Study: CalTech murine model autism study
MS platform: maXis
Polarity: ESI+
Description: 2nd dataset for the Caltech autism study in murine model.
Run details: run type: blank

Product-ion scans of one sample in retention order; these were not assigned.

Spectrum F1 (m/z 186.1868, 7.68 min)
101.980 : 13 / 116.976 : 11 / 117.980 : 49 / 132.960 : 13 / 140.993 : 9 / 145.927 : 9 / 149.012 : 10 / 161.963 : 7 /
162.010 : 26 / 163.007 : 11 / 163.969 : 10 / 165.009 : 10 / 169.050 : 10 / 181.012 : 12 / 181.961 : 10 / 186.184 : 100

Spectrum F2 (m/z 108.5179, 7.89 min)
96.008 : 96 / 97.002 : 100 / 100.993 : 43

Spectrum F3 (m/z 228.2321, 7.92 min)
77.040 : 17 / 83.085 : 14 / 84.957 : 12 / 88.075 : 9 / 113.963 : 8 / 137.023 : 13 / 143.018 : 15 / 161.960 : 10 /
167.209 : 7 / 167.792 : 5 / 167.856 : 8 / 169.006 : 10 / 186.950 : 20 / 189.003 : 14 / 190.976 : 13 / 192.955 : 13 /
205.952 : 14 / 216.878 : 9 / 222.076 : 11 / 222.954 : 12 / 228.234 : 100

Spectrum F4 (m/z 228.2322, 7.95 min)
89.077 : 7 / 112.051 : 6 / 113.112 : 7 / 115.027 : 5 / 117.937 : 4 / 133.975 : 5 / 152.108 : 6 / 163.939 : 9 /
166.002 : 5 / 181.022 : 3 / 186.957 : 10 / 187.994 : 5 / 188.915 : 5 / 188.950 : 5 / 191.911 : 5 / 206.015 : 10 /
206.138 : 6 / 206.971 : 11 / 208.971 : 4 / 209.996 : 8 / 228.234 : 100

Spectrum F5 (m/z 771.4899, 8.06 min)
91.038 : 4 / 175.000 : 3 / 204.088 : 7 / 228.137 : 3 / 230.114 : 2 / 239.022 : 3 / 247.201 : 3 / 257.905 : 4 /
258.140 : 3 / 261.102 : 4 / 264.278 : 4 / 274.068 : 3 / 320.914 : 3 / 341.314 : 3 / 366.144 : 3 / 366.909 : 3 /
383.886 : 3 / 460.155 : 4 / 467.048 : 2 / 506.819 : 3 / 516.415 : 3 / 561.823 : 2 / 605.939 : 4 / 633.834 : 2 /
635.994 : 2 / 645.138 : 3 / 664.897 : 2 / 664.928 : 2 / 700.036 : 4 / 763.461 : 4 / 767.566 : 3 / 768.548 : 3 /
769.390 : 3 / 769.494 : 2 / 769.545 : 3 / 771.486 : 100

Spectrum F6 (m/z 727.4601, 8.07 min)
123.074 : 2 / 172.905 : 2 / 174.917 : 2 / 184.073 : 33 / 199.037 : 2 / 214.118 : 2 / 246.108 : 2 / 249.208 : 2 /
259.115 : 2 / 269.233 : 2 / 282.189 : 2 / 332.853 : 2 / 352.346 : 3 / 361.272 : 11 / 365.275 : 2 / 376.824 : 2 /
389.941 : 2 / 392.879 : 2 / 442.179 : 2 / 449.260 : 2 / 456.717 : 3 / 463.247 : 2 / 464.892 : 2 / 485.282 : 2 /
517.495 : 2 / 517.610 : 2 / 535.255 : 2 / 583.523 : 2 / 584.497 : 3 / 608.217 : 2 / 641.345 : 3 / 699.191 : 2 /
723.504 : 3 / 724.521 : 7 / 725.530 : 2 / 727.460 : 100

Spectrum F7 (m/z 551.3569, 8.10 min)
156.075 : 3 / 199.096 : 4 / 227.132 : 2 / 236.928 : 3 / 247.933 : 2 / 269.022 : 2 / 282.910 : 2 / 287.148 : 3 /
292.239 : 3 / 325.197 : 2 / 342.919 : 2 / 359.895 : 2 / 412.934 : 2 / 413.992 : 2 / 450.894 : 2 / 457.481 : 2 /
463.992 : 3 / 465.158 : 2 / 465.269 : 4 / 466.255 : 4 / 480.333 : 2 / 505.340 : 2 / 507.395 : 2 / 508.996 : 2 /
509.296 : 2 / 509.660 : 4 / 512.682 : 2 / 514.005 : 2 / 518.722 : 2 / 527.987 : 3 / 528.486 : 2 / 528.982 : 5 /
531.392 : 2 / 537.500 : 2 / 548.399 : 3 / 551.355 : 100

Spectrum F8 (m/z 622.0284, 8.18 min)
161.045 : 5 / 162.062 : 5 / 194.936 : 8 / 202.909 : 5 / 208.963 : 4 / 212.922 : 5 / 223.957 : 4 / 231.920 : 4 /
242.080 : 4 / 246.932 : 5 / 249.988 : 4 / 265.939 : 4 / 268.925 : 4 / 270.759 : 4 / 287.948 : 5 / 289.943 : 5 /
291.009 : 6 / 351.961 : 9 / 416.926 : 5 / 427.685 : 4 / 437.920 : 5 / 444.250 : 6 / 476.023 : 7 / 476.987 : 5 /
477.133 : 4 / 495.997 : 7 / 540.008 : 10 / 545.167 : 4 / 553.888 : 5 / 557.972 : 6 / 558.022 : 10 / 559.031 : 6 /
589.492 : 6 / 600.487 : 4 / 619.371 : 20 / 622.030 : 100

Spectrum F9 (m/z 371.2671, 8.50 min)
123.011 : 10 / 126.056 : 13 / 154.940 : 8 / 162.948 : 33 / 183.211 : 13 / 184.075 : 9 / 198.876 : 12 / 198.971 : 13 /
216.980 : 19 / 220.936 : 10 / 226.864 : 13 / 242.930 : 15 / 251.924 : 11 / 257.005 : 9 / 264.270 : 25 / 276.048 : 9 /
280.983 : 11 / 293.176 : 11 / 300.876 : 13 / 306.855 : 13 / 321.910 : 12 / 325.900 : 8 / 326.979 : 12 / 338.880 : 8 /
348.182 : 10 / 348.916 : 11 / 348.942 : 10 / 348.980 : 10 / 358.004 : 13 / 359.278 : 17 / 363.804 : 10 / 369.272 : 18 /
369.303 : 9 / 371.269 : 100

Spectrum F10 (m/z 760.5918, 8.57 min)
184.074 : 100 / 758.571 : 14 / 760.591 : 37

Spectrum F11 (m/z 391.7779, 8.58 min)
129.079 : 13 / 154.941 : 20 / 180.957 : 25 / 184.072 : 10 / 198.969 : 13 / 207.053 : 14 / 216.979 : 16 / 240.100 : 13 /
254.091 : 11 / 260.152 : 10 / 264.272 : 22 / 266.155 : 11 / 302.855 : 12 / 303.145 : 12 / 305.041 : 10 / 311.998 : 11 /
312.801 : 10 / 355.090 : 11 / 362.220 : 22 / 362.253 : 45 / 362.785 : 18 / 369.838 : 10 / 371.001 : 13 / 371.183 : 12 /
371.214 : 10 / 371.264 : 100 / 371.339 : 16 / 371.768 : 46 / 372.273 : 15 / 373.270 : 12 / 373.316 : 12 / 380.269 : 32 /
380.769 : 25 / 389.274 : 26 / 389.795 : 17 / 390.114 : 14

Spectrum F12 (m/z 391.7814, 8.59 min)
86.095 : 12 / 93.073 : 9 / 107.089 : 13 / 136.986 : 10 / 149.005 : 9 / 160.989 : 8 / 162.948 : 32 / 190.957 : 9 /
195.119 : 10 / 216.978 : 14 / 240.040 : 18 / 258.043 : 32 / 260.151 : 8 / 270.154 : 11 / 276.111 : 9 / 276.895 : 8 /
304.127 : 9 / 341.735 : 11 / 345.873 : 8 / 360.923 : 10 / 362.269 : 13 / 362.759 : 33 / 362.982 : 10 / 364.040 : 10 /
366.803 : 8 / 371.170 : 12 / 371.270 : 100 / 371.449 : 9 / 371.759 : 30 / 371.786 : 16 / 372.278 : 9 / 372.761 : 9 /
380.271 : 80 / 380.760 : 18 / 389.280 : 29 / 391.783 : 13

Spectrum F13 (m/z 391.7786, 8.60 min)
81.068 : 13 / 104.106 : 6 / 154.939 : 9 / 162.948 : 14 / 164.882 : 8 / 172.956 : 6 / 186.973 : 6 / 189.041 : 8 /
198.965 : 16 / 212.005 : 7 / 216.982 : 15 / 240.028 : 8 / 264.264 : 12 / 269.068 : 8 / 279.861 : 6 / 313.209 : 6 /
320.972 : 7 / 330.078 : 7 / 331.121 : 8 / 332.275 : 9 / 332.797 : 8 / 341.055 : 8 / 355.975 : 6 / 357.340 : 11 /
361.201 : 7 / 362.255 : 17 / 371.266 : 100 / 371.766 : 35 / 371.909 : 10 / 372.277 : 8 / 380.273 : 88 / 380.767 : 17 /
381.265 : 7 / 382.265 : 11 / 389.757 : 8 / 391.775 : 7

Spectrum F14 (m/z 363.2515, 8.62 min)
184.069 : 15 / 185.080 : 16 / 189.122 : 9 / 208.931 : 8 / 256.854 : 12 / 256.989 : 7 / 264.924 : 12 / 270.917 : 9 /
277.867 : 8 / 278.987 : 11 / 280.085 : 14 / 288.878 : 5 / 302.958 : 6 / 315.896 : 9 / 316.069 : 11 / 317.952 : 10 /
330.842 : 9 / 338.762 : 9 / 351.099 : 7 / 357.233 : 9 / 359.233 : 6 / 360.020 : 13 / 361.142 : 7 / 363.250 : 100

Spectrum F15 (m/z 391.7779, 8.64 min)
79.052 : 6 / 104.104 : 8 / 140.921 : 7 / 149.027 : 15 / 166.065 : 9 / 168.998 : 7 / 172.952 : 6 / 184.072 : 8 /
198.971 : 30 / 214.022 : 8 / 222.020 : 10 / 224.894 : 6 / 230.102 : 9 / 244.095 : 12 / 248.149 : 9 / 249.152 : 9 /
258.044 : 14 / 260.164 : 6 / 264.270 : 14 / 265.263 : 12 / 266.283 : 7 / 288.961 : 8 / 344.854 : 8 / 361.279 : 8 /
362.261 : 17 / 362.756 : 13 / 370.986 : 7 / 371.265 : 100 / 371.766 : 40 / 372.272 : 6 / 372.786 : 11 / 380.188 : 9 /
380.260 : 49 / 380.775 : 37 / 389.263 : 10 / 389.782 : 7

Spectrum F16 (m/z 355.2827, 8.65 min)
111.118 : 7 / 131.095 : 8 / 159.028 : 8 / 163.107 : 6 / 166.909 : 8 / 174.901 : 8 / 184.075 : 18 / 204.001 : 7 /
251.895 : 5 / 264.246 : 11 / 265.270 : 18 / 266.274 : 7 / 288.922 : 12 / 300.969 : 6 / 313.299 : 6 / 314.309 : 9 /
331.251 : 7 / 331.305 : 24 / 335.322 : 4 / 336.253 : 7 / 338.369 : 11 / 343.267 : 7 / 353.255 : 7 / 353.278 : 10 /
355.279 : 100

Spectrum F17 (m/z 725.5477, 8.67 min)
93.069 : 9 / 119.085 : 9 / 123.120 : 5 / 135.117 : 6 / 184.073 : 65 / 186.080 : 7 / 237.917 : 6 / 252.947 : 5 /
264.268 : 14 / 274.093 : 6 / 280.262 : 9 / 361.272 : 54 / 362.271 : 10 / 364.251 : 13 / 394.773 : 9 / 437.738 : 5 /
448.850 : 5 / 502.508 : 16 / 503.518 : 9 / 521.512 : 10 / 523.695 : 6 / 542.490 : 33 / 543.499 : 15 / 553.078 : 6 /
633.595 : 7 / 635.014 : 7 / 666.484 : 37 / 667.491 : 24 / 684.966 : 6 / 693.994 : 6 / 721.579 : 7 / 722.564 : 22 /
722.953 : 9 / 723.046 : 17 / 723.437 : 5 / 725.547 : 100

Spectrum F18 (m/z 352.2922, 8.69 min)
124.998 : 4 / 184.073 : 100 / 221.228 : 5 / 239.238 : 7 / 264.269 : 43 / 265.272 : 8 / 322.267 : 5 / 329.735 : 5 /
343.284 : 28 / 343.784 : 17 / 344.294 : 4

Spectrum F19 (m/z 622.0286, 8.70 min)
91.037 : 4 / 93.014 : 4 / 104.102 : 3 / 142.044 : 6 / 169.018 : 4 / 209.955 : 4 / 222.020 : 6 / 226.978 : 4 /
227.957 : 4 / 246.921 : 4 / 249.019 : 4 / 253.143 : 4 / 289.936 : 12 / 309.954 : 5 / 320.323 : 3 / 331.182 : 5 /
331.951 : 3 / 333.790 : 4 / 339.225 : 7 / 409.253 : 5 / 415.963 : 4 / 454.696 : 5 / 475.991 : 12 / 487.567 : 4 /
539.992 : 6 / 555.240 : 5 / 555.892 : 5 / 558.010 : 4 / 571.140 : 4 / 572.201 : 4 / 582.683 : 5 / 587.217 : 5 /
619.360 : 8 / 619.402 : 5 / 619.445 : 12 / 622.026 : 100

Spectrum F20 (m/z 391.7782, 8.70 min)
115.962 : 5 / 162.944 : 10 / 198.967 : 12 / 199.024 : 5 / 200.240 : 7 / 216.980 : 10 / 240.038 : 5 / 240.975 : 4 /
245.144 : 5 / 248.135 : 5 / 252.856 : 5 / 258.035 : 4 / 264.268 : 20 / 269.129 : 5 / 303.194 : 9 / 331.209 : 4 /
348.955 : 4 / 362.258 : 33 / 363.266 : 7 / 366.913 : 4 / 371.127 : 8 / 371.269 : 100 / 371.338 : 5 / 371.442 : 8 /
371.773 : 35 / 371.989 : 5 / 372.071 : 5 / 372.266 : 10 / 380.271 : 39 / 380.719 : 7 / 380.772 : 8 / 381.280 : 13 /
382.268 : 7 / 389.264 : 7 / 391.783 : 12

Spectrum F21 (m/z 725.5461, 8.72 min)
125.002 : 10 / 142.034 : 11 / 146.982 : 20 / 149.036 : 7 / 159.109 : 7 / 173.905 : 7 / 175.794 : 7 / 184.074 : 83 /
261.008 : 8 / 264.269 : 18 / 269.238 : 8 / 274.096 : 12 / 275.103 : 11 / 280.260 : 10 / 288.261 : 8 / 292.099 : 9 /
320.878 : 7 / 346.858 : 7 / 361.276 : 40 / 362.275 : 26 / 364.268 : 8 / 380.779 : 7 / 463.301 : 7 / 521.511 : 7 /
542.445 : 10 / 542.490 : 49 / 543.500 : 20 / 583.510 : 13 / 617.996 : 7 / 666.391 : 10 / 666.489 : 42 / 667.469 : 7 /
722.560 : 11 / 723.048 : 27 / 723.565 : 13 / 725.555 : 100

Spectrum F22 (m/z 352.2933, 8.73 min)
81.072 : 6 / 86.097 : 7 / 93.032 : 5 / 124.999 : 15 / 151.093 : 10 / 153.094 : 6 / 184.073 : 92 / 185.077 : 9 /
214.856 : 5 / 225.186 : 5 / 256.273 : 7 / 264.268 : 100 / 265.273 : 15 / 290.951 : 6 / 291.136 : 6 / 292.871 : 4 /
315.224 : 5 / 331.261 : 4 / 331.296 : 11 / 333.300 : 7 / 343.286 : 50 / 343.794 : 9 / 344.210 : 4 / 344.292 : 11

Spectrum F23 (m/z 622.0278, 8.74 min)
85.018 : 5 / 228.887 : 4 / 229.901 : 3 / 243.938 : 4 / 247.933 : 4 / 271.931 : 4 / 289.250 : 5 / 294.812 : 4 /
307.223 : 4 / 307.965 : 4 / 310.994 : 4 / 323.716 : 4 / 327.964 : 4 / 349.975 : 5 / 350.964 : 4 / 354.943 : 4 /
380.664 : 6 / 390.063 : 4 / 430.799 : 4 / 452.857 : 4 / 455.984 : 5 / 477.963 : 6 / 498.843 : 4 / 534.830 : 4 /
542.023 : 4 / 558.025 : 6 / 570.628 : 6 / 574.460 : 7 / 589.322 : 5 / 594.198 : 4 / 619.096 : 5 / 619.276 : 5 /
619.438 : 56 / 620.388 : 4 / 620.444 : 34 / 622.029 : 100

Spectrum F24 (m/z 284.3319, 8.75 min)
135.116 : 6 / 160.939 : 10 / 165.977 : 6 / 198.217 : 16 / 215.909 : 5 / 230.114 : 7 / 231.883 : 6 / 248.914 : 6 /
251.919 : 6 / 261.886 : 5 / 279.982 : 5 / 282.315 : 6 / 284.331 : 100

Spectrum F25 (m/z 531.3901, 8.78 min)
118.919 : 2 / 153.046 : 3 / 173.024 : 2 / 180.965 : 3 / 189.075 : 2 / 262.181 : 2 / 268.986 : 2 / 284.021 : 2 /
292.913 : 2 / 312.839 : 2 / 328.200 : 2 / 336.950 : 3 / 353.208 : 3 / 362.259 : 3 / 366.983 : 2 / 367.938 : 5 /
371.263 : 2 / 387.798 : 2 / 397.740 : 2 / 401.178 : 2 / 401.275 : 2 / 418.106 : 2 / 418.711 : 3 / 457.929 : 2 /
458.174 : 2 / 458.256 : 2 / 474.879 : 2 / 498.774 : 3 / 500.363 : 3 / 504.355 : 1 / 506.953 : 2 / 508.983 : 1 /
528.401 : 4 / 528.894 : 3 / 529.325 : 2 / 531.388 : 100

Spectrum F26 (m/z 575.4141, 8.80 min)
115.961 : 7 / 151.981 : 5 / 184.976 : 5 / 185.008 : 5 / 237.042 : 4 / 275.972 : 7 / 299.938 : 5 / 308.121 : 8 /
310.041 : 5 / 311.217 : 5 / 322.923 : 5 / 342.296 : 7 / 347.898 : 8 / 347.998 : 7 / 361.922 : 6 / 377.040 : 6 /
381.941 : 7 / 388.267 : 7 / 400.050 : 7 / 420.754 : 7 / 425.990 : 6 / 428.021 : 5 / 452.272 : 5 / 469.992 : 8 /
489.419 : 6 / 504.165 : 7 / 513.154 : 5 / 514.812 : 10 / 519.881 : 6 / 530.965 : 5 / 533.702 : 5 / 555.370 : 7 /
556.465 : 5 / 561.473 : 7 / 573.866 : 7 / 575.412 : 100

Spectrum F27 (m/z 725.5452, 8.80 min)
93.044 : 8 / 95.084 : 7 / 119.089 : 8 / 146.981 : 22 / 184.074 : 49 / 185.078 : 7 / 202.934 : 8 / 254.934 : 6 /
264.277 : 8 / 292.107 : 18 / 361.284 : 19 / 362.274 : 8 / 364.266 : 30 / 380.275 : 6 / 381.930 : 8 / 454.012 : 8 /
484.282 : 7 / 520.516 : 8 / 538.511 : 8 / 539.513 : 6 / 542.485 : 36 / 543.481 : 10 / 573.048 : 7 / 575.620 : 6 /
583.042 : 11 / 583.502 : 14 / 584.522 : 14 / 591.045 : 9 / 608.140 : 8 / 629.629 : 7 / 666.488 : 51 / 667.494 : 16 /
722.559 : 14 / 723.048 : 19 / 723.566 : 7 / 725.554 : 100

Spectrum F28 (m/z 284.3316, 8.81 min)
85.095 : 4 / 119.082 : 8 / 128.985 : 9 / 142.948 : 8 / 174.984 : 17 / 198.032 : 10 / 223.252 : 13 / 224.941 : 7 /
226.148 : 4 / 242.246 : 6 / 260.849 : 4 / 261.889 : 12 / 268.260 : 4 / 268.811 : 7 / 269.803 : 5 / 281.981 : 7 /
282.229 : 7 / 284.333 : 100

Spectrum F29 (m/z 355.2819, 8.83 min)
85.090 : 3 / 86.096 : 4 / 117.074 : 3 / 133.993 : 3 / 146.990 : 4 / 147.083 : 3 / 183.998 : 4 / 184.079 : 11 /
185.078 : 4 / 188.979 : 3 / 193.006 : 3 / 212.017 : 4 / 214.938 : 3 / 222.945 : 4 / 231.055 : 3 / 238.990 : 3 /
256.966 : 3 / 263.230 : 3 / 264.268 : 17 / 264.320 : 4 / 265.270 : 8 / 271.262 : 3 / 276.984 : 3 / 294.952 : 4 /
295.289 : 3 / 308.849 : 4 / 315.110 : 3 / 329.851 : 3 / 331.265 : 3 / 331.298 : 9 / 332.307 : 3 / 344.285 : 17 /
349.310 : 3 / 351.828 : 3 / 352.836 : 3 / 355.282 : 100

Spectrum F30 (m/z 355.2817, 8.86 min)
85.095 : 2 / 99.065 : 2 / 135.085 : 3 / 145.099 : 4 / 153.102 : 3 / 163.017 : 2 / 181.024 : 2 / 184.073 : 19 /
185.074 : 7 / 186.082 : 4 / 191.185 : 2 / 222.224 : 2 / 224.137 : 3 / 233.101 : 2 / 264.269 : 11 / 265.237 : 4 /
265.271 : 12 / 266.278 : 2 / 268.305 : 2 / 278.007 : 3 / 288.886 : 2 / 294.165 : 3 / 298.963 : 2 / 308.901 : 2 /
313.291 : 2 / 318.941 : 2 / 320.855 : 2 / 328.859 : 2 / 331.295 : 8 / 331.901 : 2 / 333.311 : 3 / 335.218 : 2 /
349.317 : 4 / 353.236 : 3 / 353.273 : 4 / 355.282 : 100

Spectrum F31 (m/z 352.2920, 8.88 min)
86.097 : 5 / 151.099 : 5 / 184.073 : 100 / 185.044 : 5 / 185.082 : 15 / 239.237 : 11 / 257.269 : 6 / 264.269 : 63 /
265.269 : 13 / 326.997 : 4 / 331.303 : 14 / 343.230 : 7 / 343.288 : 38 / 343.791 : 12 / 344.293 : 5

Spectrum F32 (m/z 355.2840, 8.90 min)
86.088 : 7 / 97.098 : 14 / 107.051 : 14 / 125.001 : 18 / 125.129 : 13 / 135.117 : 7 / 169.007 : 6 / 184.076 : 47 /
185.076 : 14 / 257.276 : 10 / 259.124 : 10 / 264.278 : 19 / 265.276 : 52 / 271.096 : 7 / 276.868 : 9 / 287.849 : 6 /
290.263 : 6 / 294.741 : 14 / 295.168 : 9 / 300.941 : 23 / 307.947 : 12 / 329.983 : 7 / 330.865 : 8 / 331.299 : 23 /
333.045 : 9 / 333.320 : 10 / 333.861 : 5 / 343.791 : 7 / 344.288 : 31 / 349.325 : 13 / 349.855 : 13 / 351.882 : 6 /
353.278 : 9 / 355.280 : 100

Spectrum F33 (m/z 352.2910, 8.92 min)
83.086 : 6 / 86.099 : 7 / 124.997 : 9 / 158.906 : 4 / 179.109 : 5 / 184.074 : 100 / 185.078 : 12 / 256.264 : 5 /
264.270 : 49 / 265.269 : 9 / 331.303 : 9 / 332.114 : 4 / 337.204 : 4 / 343.286 : 16 / 343.789 : 12 / 344.287 : 6

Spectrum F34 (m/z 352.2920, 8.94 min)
85.102 : 5 / 86.098 : 7 / 124.997 : 7 / 184.073 : 100 / 185.065 : 5 / 264.265 : 57 / 265.271 : 21 / 315.760 : 4 /
331.305 : 6 / 343.248 : 5 / 343.286 : 15 / 343.791 : 13

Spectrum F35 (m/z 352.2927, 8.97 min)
86.095 : 4 / 98.989 : 6 / 109.103 : 5 / 124.999 : 9 / 184.074 : 100 / 185.080 : 14 / 256.264 : 7 / 264.269 : 43 /
265.271 : 6 / 343.285 : 25 / 343.794 : 7

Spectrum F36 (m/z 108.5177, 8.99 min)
87.006 : 100 / 90.937 : 33 / 96.010 : 42 / 100.011 : 42 / 105.013 : 26 / 107.009 : 50

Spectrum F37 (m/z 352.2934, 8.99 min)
83.083 : 5 / 86.097 : 5 / 109.099 : 5 / 111.113 : 4 / 125.001 : 10 / 184.072 : 100 / 185.073 : 8 / 250.124 : 4 /
264.266 : 59 / 265.275 : 13 / 282.295 : 5 / 331.303 : 8 / 343.284 : 29 / 343.787 : 26

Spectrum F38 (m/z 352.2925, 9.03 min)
124.998 : 11 / 184.074 : 100 / 185.079 : 4 / 186.078 : 5 / 264.267 : 47 / 265.273 : 7 / 296.897 : 5 / 331.307 : 13 /
337.363 : 4 / 343.287 : 18 / 343.789 : 5

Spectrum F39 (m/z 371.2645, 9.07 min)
104.104 : 8 / 135.924 : 4 / 136.932 : 6 / 154.931 : 5 / 162.942 : 5 / 198.966 : 22 / 199.229 : 9 / 216.980 : 12 /
258.037 : 6 / 261.129 : 7 / 264.238 : 10 / 264.269 : 19 / 272.879 : 5 / 276.928 : 5 / 289.020 : 5 / 289.189 : 10 /
304.910 : 5 / 315.091 : 6 / 316.970 : 4 / 319.818 : 6 / 331.214 : 7 / 336.937 : 10 / 348.233 : 5 / 353.252 : 7 /
354.362 : 8 / 356.190 : 7 / 356.915 : 9 / 359.038 : 7 / 359.279 : 7 / 362.260 : 15 / 362.760 : 10 / 371.267 : 100

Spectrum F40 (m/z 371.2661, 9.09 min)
86.090 : 9 / 104.108 : 7 / 125.020 : 13 / 135.115 : 11 / 154.944 : 10 / 162.951 : 18 / 172.955 : 9 / 179.001 : 11 /
198.936 : 8 / 198.975 : 26 / 230.883 : 10 / 253.139 : 9 / 258.043 : 21 / 264.269 : 27 / 265.269 : 8 / 274.992 : 10 /
277.851 : 8 / 280.761 : 13 / 291.937 : 14 / 303.187 : 7 / 309.100 : 13 / 309.156 : 12 / 311.231 : 12 / 311.307 : 8 /
326.017 : 12 / 330.980 : 8 / 336.032 : 9 / 342.237 : 11 / 358.047 : 7 / 362.250 : 26 / 363.263 : 12 / 369.257 : 13 /
369.300 : 10 / 371.268 : 100
